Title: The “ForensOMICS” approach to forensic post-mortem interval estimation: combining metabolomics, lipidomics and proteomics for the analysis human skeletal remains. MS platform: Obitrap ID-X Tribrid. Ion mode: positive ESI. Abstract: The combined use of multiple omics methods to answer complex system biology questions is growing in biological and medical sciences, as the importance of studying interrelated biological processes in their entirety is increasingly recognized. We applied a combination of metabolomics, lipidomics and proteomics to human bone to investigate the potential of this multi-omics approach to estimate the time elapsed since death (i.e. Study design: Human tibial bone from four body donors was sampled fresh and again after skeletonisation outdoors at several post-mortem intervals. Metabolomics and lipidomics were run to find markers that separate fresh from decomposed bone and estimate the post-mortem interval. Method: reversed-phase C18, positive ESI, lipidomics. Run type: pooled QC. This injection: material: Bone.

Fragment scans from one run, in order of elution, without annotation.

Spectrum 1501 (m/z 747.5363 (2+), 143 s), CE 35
mz 133.0860 intensity 840 / mz 134.0895 intensity 230 / mz 173.4558 intensity 999 /
mz 173.4653 intensity 438 / mz 177.1123 intensity 197 / mz 260.1233 intensity 157 /
mz 309.1913 intensity 146 / mz 312.9810 intensity 147 / mz 433.3024 intensity 152 /
mz 657.0073 intensity 175 / mz 661.5060 intensity 162 / mz 719.2045 intensity 148 /
mz 749.5363 intensity 620 / mz 785.1465 intensity 184

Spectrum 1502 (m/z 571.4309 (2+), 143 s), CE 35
mz 133.0860 intensity 210 / mz 173.1331 intensity 142 / mz 173.4610 intensity 999 /
mz 187.1483 intensity 138 / mz 261.2220 intensity 303 / mz 277.2165 intensity 571 /
mz 295.2281 intensity 208 / mz 436.2920 intensity 156 / mz 519.4217 intensity 140 /
mz 537.4313 intensity 315 / mz 555.4417 intensity 746 / mz 573.3652 intensity 175 /
mz 573.4503 intensity 590 / mz 573.5064 intensity 199

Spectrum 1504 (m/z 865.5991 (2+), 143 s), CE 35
mz 147.3428 intensity 169 / mz 147.3519 intensity 303 / mz 147.3619 intensity 356 /
mz 147.3722 intensity 181 / mz 173.4586 intensity 999 / mz 177.1123 intensity 411 /
mz 221.1387 intensity 422 / mz 228.4470 intensity 160 / mz 313.3096 intensity 158 /
mz 412.7720 intensity 160 / mz 518.3206 intensity 297 / mz 857.5831 intensity 190 /
mz 932.5880 intensity 183 / mz 1654.7188 intensity 200

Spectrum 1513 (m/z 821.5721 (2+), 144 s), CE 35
mz 173.4540 intensity 615 / mz 173.4643 intensity 892 / mz 175.0974 intensity 156 /
mz 177.1124 intensity 999 / mz 184.0736 intensity 262 / mz 221.1389 intensity 455 /
mz 309.1924 intensity 171 / mz 313.3103 intensity 221 / mz 314.3150 intensity 233 /
mz 353.2182 intensity 359 / mz 813.5627 intensity 232 / mz 814.0663 intensity 206 /
mz 1004.6171 intensity 160 / mz 1274.8995 intensity 160

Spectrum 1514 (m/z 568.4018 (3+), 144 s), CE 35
mz 173.4587 intensity 999 / mz 177.1124 intensity 605 / mz 178.1152 intensity 108 /
mz 199.1255 intensity 156 / mz 221.1387 intensity 430 / mz 229.6528 intensity 113 /
mz 243.1519 intensity 195 / mz 283.1756 intensity 142 / mz 327.2001 intensity 152 /
mz 587.9629 intensity 136 / mz 877.6672 intensity 115 / mz 879.2460 intensity 112 /
mz 942.3514 intensity 135 / mz 1332.1382 intensity 112

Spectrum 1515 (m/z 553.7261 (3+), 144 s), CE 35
mz 173.4549 intensity 668 / mz 173.4646 intensity 598 / mz 177.1125 intensity 999 /
mz 199.1257 intensity 137 / mz 221.1388 intensity 483 / mz 313.3108 intensity 180 /
mz 327.2026 intensity 132 / mz 353.2178 intensity 164 / mz 415.2526 intensity 175 /
mz 426.3955 intensity 137 / mz 509.4048 intensity 212 / mz 711.0617 intensity 137 /
mz 850.1357 intensity 136 / mz 917.9286 intensity 151

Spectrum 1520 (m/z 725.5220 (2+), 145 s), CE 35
mz 131.0703 intensity 111 / mz 133.0860 intensity 999 / mz 173.4548 intensity 424 /
mz 173.4644 intensity 418 / mz 177.1123 intensity 434 / mz 221.1386 intensity 204 /
mz 265.1656 intensity 111 / mz 309.1905 intensity 100 / mz 341.3429 intensity 166 /
mz 353.2189 intensity 108 / mz 385.3695 intensity 143 / mz 397.2454 intensity 92 /
mz 960.5883 intensity 98 / mz 1168.8517 intensity 100

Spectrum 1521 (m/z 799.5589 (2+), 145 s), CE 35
mz 133.0860 intensity 999 / mz 173.4602 intensity 780 / mz 177.1124 intensity 431 /
mz 207.6391 intensity 109 / mz 221.1390 intensity 189 / mz 283.1744 intensity 108 /
mz 309.1911 intensity 145 / mz 353.2190 intensity 111 / mz 432.3023 intensity 85 /
mz 529.7098 intensity 105 / mz 663.5411 intensity 93 / mz 799.5553 intensity 246 /
mz 804.9247 intensity 92 / mz 1004.6298 intensity 112

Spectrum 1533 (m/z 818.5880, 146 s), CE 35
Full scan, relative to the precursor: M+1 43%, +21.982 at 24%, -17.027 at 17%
mz 104.1071 intensity 338 / mz 146.9820 intensity 102 / mz 313.2742 intensity 103 /
mz 459.2495 intensity 754 / mz 518.3225 intensity 999 / mz 519.3255 intensity 29 /
mz 520.3286 intensity 20

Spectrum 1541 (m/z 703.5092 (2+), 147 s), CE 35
mz 133.0861 intensity 86 / mz 147.3375 intensity 35 / mz 147.3479 intensity 31 /
mz 147.3581 intensity 79 / mz 147.3681 intensity 40 / mz 147.3767 intensity 29 /
mz 173.4570 intensity 145 / mz 177.1122 intensity 53 / mz 184.0738 intensity 55 /
mz 483.3280 intensity 26 / mz 554.9036 intensity 30 / mz 589.3725 intensity 38 /
mz 705.5035 intensity 999 / mz 984.4844 intensity 28

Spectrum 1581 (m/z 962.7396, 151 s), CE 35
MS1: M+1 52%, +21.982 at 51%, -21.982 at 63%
mz 126.9114 intensity 49 / mz 160.9310 intensity 44 / mz 179.1130 intensity 52 /
mz 206.9880 intensity 50 / mz 271.0753 intensity 49 / mz 319.0516 intensity 54 /
mz 375.8117 intensity 52 / mz 598.1927 intensity 55 / mz 661.4688 intensity 503 /
mz 662.4733 intensity 999 / mz 682.2637 intensity 65 / mz 701.9113 intensity 68 /
mz 741.7037 intensity 58

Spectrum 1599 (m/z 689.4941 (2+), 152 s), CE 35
mz 133.0860 intensity 999 / mz 173.4577 intensity 424 / mz 177.1124 intensity 425 /
mz 221.1385 intensity 156 / mz 243.1517 intensity 70 / mz 265.1655 intensity 108 /
mz 309.1910 intensity 69 / mz 313.3108 intensity 120 / mz 357.3380 intensity 91 /
mz 569.3538 intensity 74 / mz 689.4996 intensity 380 / mz 872.5518 intensity 61 /
mz 1052.7700 intensity 69 / mz 1140.8209 intensity 66

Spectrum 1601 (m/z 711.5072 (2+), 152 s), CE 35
mz 131.0705 intensity 101 / mz 133.0861 intensity 999 / mz 173.4575 intensity 522 /
mz 177.1124 intensity 548 / mz 199.1253 intensity 167 / mz 221.1387 intensity 252 /
mz 313.3104 intensity 162 / mz 357.3375 intensity 128 / mz 702.9930 intensity 112 /
mz 703.4951 intensity 138 / mz 711.5046 intensity 130 / mz 916.5704 intensity 100 /
mz 1048.6484 intensity 104 / mz 1184.8438 intensity 119

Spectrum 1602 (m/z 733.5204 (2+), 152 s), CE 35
mz 133.0860 intensity 999 / mz 147.3533 intensity 124 / mz 173.4602 intensity 314 /
mz 177.1124 intensity 401 / mz 199.1257 intensity 147 / mz 221.1389 intensity 302 /
mz 265.1651 intensity 126 / mz 309.1915 intensity 78 / mz 313.3102 intensity 182 /
mz 353.2189 intensity 115 / mz 357.3366 intensity 86 / mz 725.5084 intensity 82 /
mz 1185.8451 intensity 78 / mz 1273.8893 intensity 88

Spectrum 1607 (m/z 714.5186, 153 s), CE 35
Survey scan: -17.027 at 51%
mz 87.0446 intensity 368 / mz 89.0605 intensity 999 / mz 125.0972 intensity 322 /
mz 133.0869 intensity 555 / mz 138.9944 intensity 284 / mz 146.8900 intensity 289 /
mz 227.1284 intensity 420 / mz 362.2477 intensity 295 / mz 395.2764 intensity 291 /
mz 399.2417 intensity 394 / mz 411.7746 intensity 270 / mz 599.5056 intensity 305 /
mz 673.2961 intensity 306

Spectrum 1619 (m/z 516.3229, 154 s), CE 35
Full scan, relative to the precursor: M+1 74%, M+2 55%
mz 214.1854 intensity 962 / mz 227.1529 intensity 930 / mz 261.2676 intensity 948 /
mz 346.8215 intensity 979 / mz 445.8154 intensity 999 / mz 464.8234 intensity 993

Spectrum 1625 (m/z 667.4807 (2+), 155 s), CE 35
mz 131.0705 intensity 73 / mz 133.0860 intensity 999 / mz 173.4581 intensity 685 /
mz 177.1123 intensity 493 / mz 199.1252 intensity 54 / mz 221.1387 intensity 196 /
mz 309.1914 intensity 66 / mz 313.3116 intensity 72 / mz 353.2180 intensity 86 /
mz 872.5418 intensity 56 / mz 939.3284 intensity 57 / mz 965.7141 intensity 75 /
mz 1008.7372 intensity 58 / mz 1141.8192 intensity 63

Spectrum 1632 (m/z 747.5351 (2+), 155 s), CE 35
mz 133.0860 intensity 663 / mz 147.3471 intensity 216 / mz 147.3567 intensity 503 /
mz 147.3664 intensity 213 / mz 173.4604 intensity 999 / mz 177.1126 intensity 496 /
mz 221.1389 intensity 410 / mz 265.1650 intensity 195 / mz 341.3426 intensity 226 /
mz 550.3729 intensity 203 / mz 654.0015 intensity 190 / mz 691.8674 intensity 197 /
mz 730.5402 intensity 196 / mz 747.5433 intensity 257

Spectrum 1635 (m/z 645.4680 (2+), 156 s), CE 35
mz 117.0911 intensity 143 / mz 133.0860 intensity 999 / mz 173.4603 intensity 496 /
mz 177.1123 intensity 496 / mz 199.1256 intensity 168 / mz 221.1387 intensity 400 /
mz 313.3105 intensity 149 / mz 353.2189 intensity 95 / mz 357.3370 intensity 102 /
mz 397.2444 intensity 106 / mz 637.4550 intensity 104 / mz 828.5179 intensity 121 /
mz 1052.7646 intensity 135 / mz 1097.7980 intensity 137

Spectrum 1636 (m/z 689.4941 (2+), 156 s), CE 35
mz 133.0860 intensity 999 / mz 173.4549 intensity 253 / mz 173.4645 intensity 258 /
mz 177.1125 intensity 410 / mz 178.1160 intensity 81 / mz 199.1257 intensity 83 /
mz 221.1386 intensity 260 / mz 313.3109 intensity 212 / mz 357.3374 intensity 148 /
mz 681.4803 intensity 70 / mz 689.4991 intensity 597 / mz 916.5664 intensity 83 /
mz 1097.7985 intensity 88 / mz 1140.8293 intensity 111

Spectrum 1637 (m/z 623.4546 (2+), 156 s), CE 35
mz 117.0910 intensity 121 / mz 133.0860 intensity 999 / mz 173.4583 intensity 314 /
mz 177.1123 intensity 517 / mz 199.1253 intensity 103 / mz 221.1387 intensity 220 /
mz 265.1647 intensity 79 / mz 283.1756 intensity 81 / mz 313.3107 intensity 181 /
mz 353.2183 intensity 89 / mz 357.3373 intensity 80 / mz 767.4650 intensity 100 /
mz 828.5192 intensity 101 / mz 1008.7365 intensity 98

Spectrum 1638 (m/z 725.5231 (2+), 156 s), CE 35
mz 133.0860 intensity 999 / mz 147.3568 intensity 80 / mz 173.4635 intensity 109 /
mz 177.1124 intensity 515 / mz 199.1253 intensity 97 / mz 221.1389 intensity 241 /
mz 283.1757 intensity 87 / mz 341.3425 intensity 157 / mz 353.2176 intensity 107 /
mz 385.3683 intensity 91 / mz 725.5223 intensity 198 / mz 916.5663 intensity 91 /
mz 1092.6752 intensity 93 / mz 1124.8260 intensity 83

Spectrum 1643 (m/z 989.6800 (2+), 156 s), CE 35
mz 172.0963 intensity 70 / mz 173.4597 intensity 999 / mz 177.1126 intensity 94 /
mz 203.7773 intensity 63 / mz 228.1018 intensity 66 / mz 256.0952 intensity 79 /
mz 310.5054 intensity 64 / mz 385.3712 intensity 81 / mz 547.8537 intensity 81 /
mz 671.4374 intensity 103 / mz 1606.8870 intensity 94

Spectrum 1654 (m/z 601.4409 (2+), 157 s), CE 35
mz 117.0912 intensity 126 / mz 133.0861 intensity 999 / mz 173.4579 intensity 964 /
mz 177.1125 intensity 351 / mz 178.1154 intensity 97 / mz 199.1252 intensity 139 /
mz 205.1872 intensity 99 / mz 218.9822 intensity 101 / mz 221.1385 intensity 170 /
mz 308.1570 intensity 92 / mz 313.3114 intensity 109 / mz 784.4986 intensity 106 /
mz 785.4964 intensity 153 / mz 965.7211 intensity 141

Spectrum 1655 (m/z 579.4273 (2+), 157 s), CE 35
mz 117.0911 intensity 88 / mz 133.0860 intensity 999 / mz 173.4585 intensity 784 /
mz 177.1124 intensity 380 / mz 199.1256 intensity 189 / mz 221.1388 intensity 211 /
mz 243.1531 intensity 88 / mz 265.1643 intensity 104 / mz 313.3112 intensity 96 /
mz 353.2193 intensity 104 / mz 357.3378 intensity 126 / mz 679.4128 intensity 99 /
mz 784.4932 intensity 100 / mz 964.7114 intensity 109

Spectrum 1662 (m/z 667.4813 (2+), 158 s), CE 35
mz 133.0861 intensity 999 / mz 173.4528 intensity 140 / mz 173.4622 intensity 762 /
mz 177.1125 intensity 481 / mz 199.1259 intensity 125 / mz 221.1389 intensity 346 /
mz 265.1654 intensity 93 / mz 313.3109 intensity 186 / mz 357.3364 intensity 115 /
mz 784.4918 intensity 90 / mz 828.5154 intensity 112 / mz 916.5736 intensity 96 /
mz 1052.7686 intensity 94 / mz 1140.8162 intensity 89

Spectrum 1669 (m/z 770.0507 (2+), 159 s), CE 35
mz 133.0860 intensity 999 / mz 147.3428 intensity 279 / mz 147.3542 intensity 317 /
mz 147.3630 intensity 354 / mz 173.4565 intensity 811 / mz 177.1123 intensity 722 /
mz 221.1386 intensity 567 / mz 309.1922 intensity 202 / mz 341.3427 intensity 400 /
mz 385.3693 intensity 253 / mz 761.0351 intensity 245 / mz 770.0513 intensity 444 /
mz 1301.9408 intensity 201 / mz 1355.7623 intensity 206

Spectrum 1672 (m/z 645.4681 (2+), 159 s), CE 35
mz 117.0910 intensity 156 / mz 133.0861 intensity 999 / mz 173.4614 intensity 488 /
mz 177.1124 intensity 363 / mz 199.1262 intensity 86 / mz 221.1391 intensity 113 /
mz 309.1917 intensity 86 / mz 313.3112 intensity 87 / mz 431.6810 intensity 62 /
mz 504.5834 intensity 63 / mz 679.4150 intensity 60 / mz 933.0945 intensity 61 /
mz 964.7119 intensity 81 / mz 1008.7425 intensity 90

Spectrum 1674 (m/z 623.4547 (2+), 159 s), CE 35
mz 117.0910 intensity 218 / mz 133.0861 intensity 999 / mz 173.4579 intensity 827 /
mz 177.1124 intensity 691 / mz 199.1252 intensity 157 / mz 221.1389 intensity 524 /
mz 243.1517 intensity 135 / mz 265.1656 intensity 155 / mz 313.3109 intensity 261 /
mz 357.3366 intensity 132 / mz 614.9381 intensity 161 / mz 784.4935 intensity 145 /
mz 811.4897 intensity 138 / mz 872.5436 intensity 136

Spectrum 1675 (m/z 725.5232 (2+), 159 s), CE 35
mz 124.0807 intensity 116 / mz 133.0860 intensity 999 / mz 147.3498 intensity 120 /
mz 147.3605 intensity 197 / mz 155.0991 intensity 102 / mz 173.4611 intensity 477 /
mz 177.1125 intensity 482 / mz 199.1253 intensity 160 / mz 221.1389 intensity 383 /
mz 341.3425 intensity 182 / mz 385.3704 intensity 138 / mz 725.5192 intensity 217 /
mz 960.5879 intensity 106 / mz 1080.7955 intensity 108

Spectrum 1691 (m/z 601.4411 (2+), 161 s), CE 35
mz 117.0911 intensity 171 / mz 124.0809 intensity 95 / mz 133.0861 intensity 999 /
mz 173.4574 intensity 342 / mz 177.1125 intensity 494 / mz 199.1256 intensity 84 /
mz 221.1386 intensity 183 / mz 269.2846 intensity 70 / mz 283.1755 intensity 76 /
mz 313.3114 intensity 119 / mz 353.2166 intensity 82 / mz 357.3372 intensity 69 /
mz 784.4888 intensity 67 / mz 828.5197 intensity 70

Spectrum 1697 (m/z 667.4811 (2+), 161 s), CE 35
mz 131.0706 intensity 81 / mz 133.0860 intensity 999 / mz 173.4545 intensity 161 /
mz 173.4641 intensity 187 / mz 177.1124 intensity 477 / mz 199.1255 intensity 113 /
mz 221.1389 intensity 242 / mz 283.1761 intensity 78 / mz 309.1908 intensity 91 /
mz 313.3108 intensity 135 / mz 353.2185 intensity 85 / mz 357.3378 intensity 103 /
mz 872.5452 intensity 84 / mz 1008.7418 intensity 98

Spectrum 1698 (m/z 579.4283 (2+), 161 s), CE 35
mz 117.0910 intensity 105 / mz 133.0860 intensity 999 / mz 147.3610 intensity 97 /
mz 155.0992 intensity 95 / mz 173.4556 intensity 138 / mz 177.1124 intensity 424 /
mz 199.1257 intensity 164 / mz 221.1387 intensity 218 / mz 265.1649 intensity 84 /
mz 309.1907 intensity 85 / mz 313.3109 intensity 105 / mz 353.2184 intensity 87 /
mz 679.4127 intensity 95 / mz 920.6871 intensity 82

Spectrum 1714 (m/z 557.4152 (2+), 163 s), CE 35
mz 117.0912 intensity 120 / mz 133.0860 intensity 999 / mz 173.4573 intensity 652 /
mz 173.4666 intensity 108 / mz 177.1124 intensity 429 / mz 221.1387 intensity 228 /
mz 243.1521 intensity 87 / mz 265.1645 intensity 149 / mz 353.2189 intensity 100 /
mz 428.2640 intensity 100 / mz 635.3860 intensity 127 / mz 679.4112 intensity 105 /
mz 696.4410 intensity 97 / mz 877.6642 intensity 98

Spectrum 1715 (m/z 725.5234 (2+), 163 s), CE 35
mz 133.0860 intensity 999 / mz 147.3559 intensity 107 / mz 173.4615 intensity 242 /
mz 177.1124 intensity 527 / mz 199.1255 intensity 125 / mz 221.1387 intensity 375 /
mz 309.1912 intensity 91 / mz 341.3425 intensity 153 / mz 353.2183 intensity 95 /
mz 385.3702 intensity 90 / mz 717.5120 intensity 98 / mz 725.5200 intensity 186 /
mz 960.5988 intensity 97 / mz 1168.8484 intensity 129

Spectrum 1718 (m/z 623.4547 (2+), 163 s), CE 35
mz 117.0910 intensity 151 / mz 131.0706 intensity 91 / mz 133.0861 intensity 999 /
mz 173.4613 intensity 764 / mz 177.1124 intensity 488 / mz 199.1260 intensity 99 /
mz 221.1386 intensity 276 / mz 277.2170 intensity 89 / mz 310.3471 intensity 208 /
mz 338.1625 intensity 100 / mz 357.3390 intensity 112 / mz 494.8061 intensity 95 /
mz 615.4417 intensity 90 / mz 917.5807 intensity 89

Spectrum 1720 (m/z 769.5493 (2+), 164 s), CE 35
mz 133.0860 intensity 999 / mz 173.4596 intensity 279 / mz 177.1124 intensity 496 /
mz 199.1257 intensity 126 / mz 221.1388 intensity 215 / mz 283.1757 intensity 76 /
mz 309.1911 intensity 82 / mz 341.3423 intensity 152 / mz 353.2188 intensity 91 /
mz 385.3693 intensity 92 / mz 761.5362 intensity 75 / mz 769.5475 intensity 210 /
mz 1004.6207 intensity 97 / mz 1300.9258 intensity 73

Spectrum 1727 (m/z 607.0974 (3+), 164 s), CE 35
mz 147.3449 intensity 114 / mz 147.3548 intensity 251 / mz 147.3646 intensity 142 /
mz 173.4569 intensity 428 / mz 177.1124 intensity 999 / mz 199.1257 intensity 174 /
mz 207.6389 intensity 110 / mz 221.1387 intensity 553 / mz 243.1517 intensity 131 /
mz 265.1641 intensity 141 / mz 283.1758 intensity 123 / mz 309.1921 intensity 175 /
mz 341.3416 intensity 143 / mz 1168.8499 intensity 186

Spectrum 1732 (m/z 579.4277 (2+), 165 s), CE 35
mz 133.0860 intensity 999 / mz 134.0896 intensity 67 / mz 173.4595 intensity 589 /
mz 177.1123 intensity 450 / mz 221.1387 intensity 206 / mz 243.1526 intensity 94 /
mz 265.1643 intensity 106 / mz 313.3110 intensity 110 / mz 458.7891 intensity 64 /
mz 591.3586 intensity 66 / mz 679.4133 intensity 66 / mz 696.4401 intensity 100 /
mz 920.6855 intensity 115 / mz 964.7037 intensity 72

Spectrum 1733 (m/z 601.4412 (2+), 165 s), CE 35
mz 117.0913 intensity 89 / mz 133.0860 intensity 999 / mz 173.4591 intensity 605 /
mz 177.1123 intensity 371 / mz 199.1256 intensity 125 / mz 221.1387 intensity 210 /
mz 243.1522 intensity 86 / mz 313.3097 intensity 71 / mz 353.2180 intensity 83 /
mz 416.2589 intensity 74 / mz 740.4655 intensity 65 / mz 767.4658 intensity 72 /
mz 856.3959 intensity 65 / mz 920.6895 intensity 84

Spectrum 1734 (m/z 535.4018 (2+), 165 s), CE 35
mz 117.0910 intensity 124 / mz 133.0860 intensity 999 / mz 147.3597 intensity 133 /
mz 173.4565 intensity 244 / mz 177.1124 intensity 588 / mz 199.1253 intensity 190 /
mz 221.1387 intensity 329 / mz 313.3110 intensity 109 / mz 353.2180 intensity 103 /
mz 406.2502 intensity 138 / mz 591.3584 intensity 171 / mz 635.3869 intensity 130 /
mz 723.4407 intensity 104 / mz 876.6597 intensity 105

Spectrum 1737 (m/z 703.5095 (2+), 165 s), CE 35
mz 133.0860 intensity 999 / mz 173.4538 intensity 272 / mz 173.4631 intensity 689 /
mz 177.1124 intensity 584 / mz 199.1252 intensity 196 / mz 221.1387 intensity 323 /
mz 265.1651 intensity 142 / mz 341.3427 intensity 246 / mz 686.5143 intensity 183 /
mz 767.4703 intensity 132 / mz 872.5425 intensity 125 / mz 1124.8323 intensity 156 /
mz 1212.8884 intensity 125 / mz 1213.8739 intensity 121

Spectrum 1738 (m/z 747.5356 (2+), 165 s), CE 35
mz 133.0860 intensity 926 / mz 173.4601 intensity 999 / mz 177.1123 intensity 339 /
mz 199.1261 intensity 93 / mz 221.1386 intensity 308 / mz 229.6518 intensity 89 /
mz 243.1525 intensity 167 / mz 265.1652 intensity 158 / mz 309.1927 intensity 152 /
mz 341.3430 intensity 226 / mz 730.5395 intensity 133 / mz 747.5312 intensity 227 /
mz 1213.8817 intensity 122 / mz 1256.9050 intensity 128

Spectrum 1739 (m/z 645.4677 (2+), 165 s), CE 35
mz 133.0861 intensity 845 / mz 173.4525 intensity 163 / mz 173.4619 intensity 999 /
mz 177.1125 intensity 321 / mz 199.1253 intensity 123 / mz 221.1391 intensity 124 /
mz 257.1130 intensity 103 / mz 276.5892 intensity 99 / mz 431.6022 intensity 98 /
mz 541.4110 intensity 93 / mz 585.5444 intensity 120 / mz 690.0158 intensity 97 /
mz 831.5390 intensity 100 / mz 1102.1838 intensity 111

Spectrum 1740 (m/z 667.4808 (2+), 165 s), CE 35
mz 133.0860 intensity 926 / mz 173.4594 intensity 999 / mz 177.1123 intensity 400 /
mz 221.1383 intensity 175 / mz 243.1523 intensity 87 / mz 283.1763 intensity 100 /
mz 309.1910 intensity 113 / mz 313.3112 intensity 80 / mz 346.7122 intensity 78 /
mz 388.0662 intensity 76 / mz 659.4684 intensity 142 / mz 828.5153 intensity 93 /
mz 855.5161 intensity 95 / mz 1053.7678 intensity 90

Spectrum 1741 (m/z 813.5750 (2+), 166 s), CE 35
mz 142.6214 intensity 152 / mz 147.3443 intensity 221 / mz 147.3541 intensity 442 /
mz 147.3631 intensity 200 / mz 147.3738 intensity 283 / mz 156.3438 intensity 150 /
mz 173.4597 intensity 999 / mz 177.1124 intensity 544 / mz 221.1387 intensity 244 /
mz 426.5779 intensity 145 / mz 805.5615 intensity 182 / mz 813.5754 intensity 254 /
mz 1130.0680 intensity 146 / mz 1301.9359 intensity 173

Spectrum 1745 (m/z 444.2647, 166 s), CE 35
mz 89.0598 intensity 483 / mz 103.0753 intensity 528 / mz 121.0652 intensity 489 /
mz 126.8487 intensity 340 / mz 140.0204 intensity 313 / mz 165.0913 intensity 507 /
mz 221.0851 intensity 368 / mz 239.0954 intensity 999 / mz 315.1806 intensity 899 /
mz 354.3778 intensity 430 / mz 384.4237 intensity 329 / mz 409.4697 intensity 340 /
mz 426.3373 intensity 589 / mz 427.3081 intensity 535

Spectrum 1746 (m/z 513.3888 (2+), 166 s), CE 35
mz 117.0910 intensity 98 / mz 133.0860 intensity 999 / mz 173.4557 intensity 457 /
mz 173.4652 intensity 261 / mz 177.1124 intensity 549 / mz 199.1256 intensity 136 /
mz 221.1388 intensity 320 / mz 243.1526 intensity 97 / mz 327.2027 intensity 117 /
mz 328.2056 intensity 165 / mz 384.2370 intensity 234 / mz 384.7393 intensity 104 /
mz 547.3331 intensity 121 / mz 591.3583 intensity 147

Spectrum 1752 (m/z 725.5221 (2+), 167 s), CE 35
mz 133.0860 intensity 999 / mz 173.4548 intensity 724 / mz 173.4645 intensity 699 /
mz 177.1125 intensity 649 / mz 199.1252 intensity 287 / mz 221.1389 intensity 402 /
mz 341.3418 intensity 230 / mz 573.5951 intensity 166 / mz 708.9982 intensity 184 /
mz 717.5098 intensity 164 / mz 725.5196 intensity 444 / mz 955.4069 intensity 169 /
mz 1218.8381 intensity 180 / mz 1249.2997 intensity 174

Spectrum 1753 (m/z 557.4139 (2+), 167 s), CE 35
mz 133.0860 intensity 367 / mz 173.4556 intensity 999 / mz 173.4652 intensity 504 /
mz 177.1124 intensity 155 / mz 189.2361 intensity 112 / mz 247.0433 intensity 105 /
mz 339.5576 intensity 98 / mz 341.5052 intensity 103 / mz 363.4465 intensity 99 /
mz 379.7224 intensity 106 / mz 470.4091 intensity 102 / mz 579.1132 intensity 110 /
mz 998.6570 intensity 129 / mz 1060.6534 intensity 121

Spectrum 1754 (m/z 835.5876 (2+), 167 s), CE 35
mz 147.3370 intensity 157 / mz 147.3468 intensity 192 / mz 147.3568 intensity 499 /
mz 147.3676 intensity 250 / mz 147.3760 intensity 181 / mz 147.3866 intensity 170 /
mz 173.4610 intensity 999 / mz 249.3984 intensity 144 / mz 288.3249 intensity 148 /
mz 528.2429 intensity 141 / mz 558.6642 intensity 156 / mz 641.2796 intensity 170 /
mz 700.9886 intensity 205 / mz 765.0196 intensity 138

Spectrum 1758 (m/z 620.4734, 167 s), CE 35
mz 89.0597 intensity 999 / mz 121.0649 intensity 520 / mz 130.9408 intensity 282 /
mz 133.0861 intensity 310 / mz 177.1129 intensity 336 / mz 188.8192 intensity 310 /
mz 277.2166 intensity 364 / mz 298.6926 intensity 325 / mz 298.9285 intensity 352 /
mz 327.3582 intensity 343 / mz 344.6742 intensity 318 / mz 491.4809 intensity 317 /
mz 528.8962 intensity 349

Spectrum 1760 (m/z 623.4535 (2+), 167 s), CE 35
mz 133.0860 intensity 999 / mz 147.3398 intensity 220 / mz 147.3492 intensity 240 /
mz 147.3598 intensity 489 / mz 147.3706 intensity 183 / mz 147.3789 intensity 196 /
mz 173.4545 intensity 516 / mz 173.4643 intensity 616 / mz 177.1124 intensity 379 /
mz 365.2967 intensity 184 / mz 795.1985 intensity 187 / mz 999.2189 intensity 180 /
mz 1078.6244 intensity 181 / mz 1242.4470 intensity 179

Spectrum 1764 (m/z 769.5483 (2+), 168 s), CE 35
mz 131.0701 intensity 90 / mz 133.0860 intensity 999 / mz 173.4570 intensity 600 /
mz 173.4661 intensity 104 / mz 177.1124 intensity 641 / mz 199.1257 intensity 170 /
mz 221.1384 intensity 275 / mz 265.1648 intensity 110 / mz 341.3427 intensity 126 /
mz 385.3681 intensity 104 / mz 688.8356 intensity 91 / mz 761.0323 intensity 90 /
mz 769.5453 intensity 302 / mz 1048.6549 intensity 111

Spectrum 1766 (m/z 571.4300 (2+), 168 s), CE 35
mz 117.0912 intensity 161 / mz 133.0860 intensity 999 / mz 134.0891 intensity 92 /
mz 150.4966 intensity 78 / mz 167.5176 intensity 80 / mz 173.4539 intensity 347 /
mz 173.4635 intensity 635 / mz 177.1123 intensity 498 / mz 188.8803 intensity 84 /
mz 205.9137 intensity 84 / mz 213.7799 intensity 89 / mz 221.1390 intensity 283 /
mz 591.3624 intensity 108 / mz 829.1588 intensity 110

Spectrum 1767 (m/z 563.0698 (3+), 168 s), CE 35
mz 147.3463 intensity 200 / mz 147.3557 intensity 446 / mz 147.3669 intensity 226 /
mz 147.3749 intensity 138 / mz 173.4601 intensity 999 / mz 177.1124 intensity 634 /
mz 201.5536 intensity 149 / mz 221.1384 intensity 293 / mz 227.8017 intensity 139 /
mz 231.7530 intensity 159 / mz 283.1770 intensity 159 / mz 438.2696 intensity 133 /
mz 547.3344 intensity 144 / mz 630.9087 intensity 151

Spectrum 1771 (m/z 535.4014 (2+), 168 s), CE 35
mz 129.1023 intensity 301 / mz 133.0860 intensity 999 / mz 173.4542 intensity 247 /
mz 173.4637 intensity 381 / mz 177.1124 intensity 568 / mz 221.1385 intensity 180 /
mz 265.1652 intensity 132 / mz 308.2956 intensity 149 / mz 309.1918 intensity 114 /
mz 313.3102 intensity 112 / mz 336.2903 intensity 267 / mz 406.2489 intensity 147 /
mz 407.3286 intensity 141 / mz 652.4144 intensity 117

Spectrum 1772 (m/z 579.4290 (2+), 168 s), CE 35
mz 117.0909 intensity 135 / mz 129.1023 intensity 191 / mz 133.0860 intensity 999 /
mz 173.4571 intensity 497 / mz 177.1125 intensity 591 / mz 199.1258 intensity 130 /
mz 221.1389 intensity 315 / mz 313.3110 intensity 102 / mz 357.3372 intensity 113 /
mz 464.3498 intensity 99 / mz 535.4221 intensity 170 / mz 679.4105 intensity 152 /
mz 740.4617 intensity 103 / mz 920.6904 intensity 113

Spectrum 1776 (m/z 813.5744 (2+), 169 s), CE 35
mz 173.4540 intensity 691 / mz 173.4640 intensity 945 / mz 177.1125 intensity 999 /
mz 178.1161 intensity 134 / mz 184.0734 intensity 169 / mz 221.1387 intensity 456 /
mz 254.8799 intensity 138 / mz 309.1922 intensity 152 / mz 341.3427 intensity 209 /
mz 955.1681 intensity 150 / mz 1093.6769 intensity 165 / mz 1257.9135 intensity 139 /
mz 1301.9320 intensity 205 / mz 1434.0161 intensity 237

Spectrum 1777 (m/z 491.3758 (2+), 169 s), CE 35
mz 133.0861 intensity 999 / mz 173.4558 intensity 421 / mz 173.4654 intensity 210 /
mz 177.1124 intensity 489 / mz 199.1255 intensity 135 / mz 221.1387 intensity 267 /
mz 265.1660 intensity 87 / mz 283.1752 intensity 90 / mz 313.3112 intensity 98 /
mz 362.2237 intensity 140 / mz 503.3078 intensity 132 / mz 547.3339 intensity 127 /
mz 591.3617 intensity 112 / mz 635.3859 intensity 124
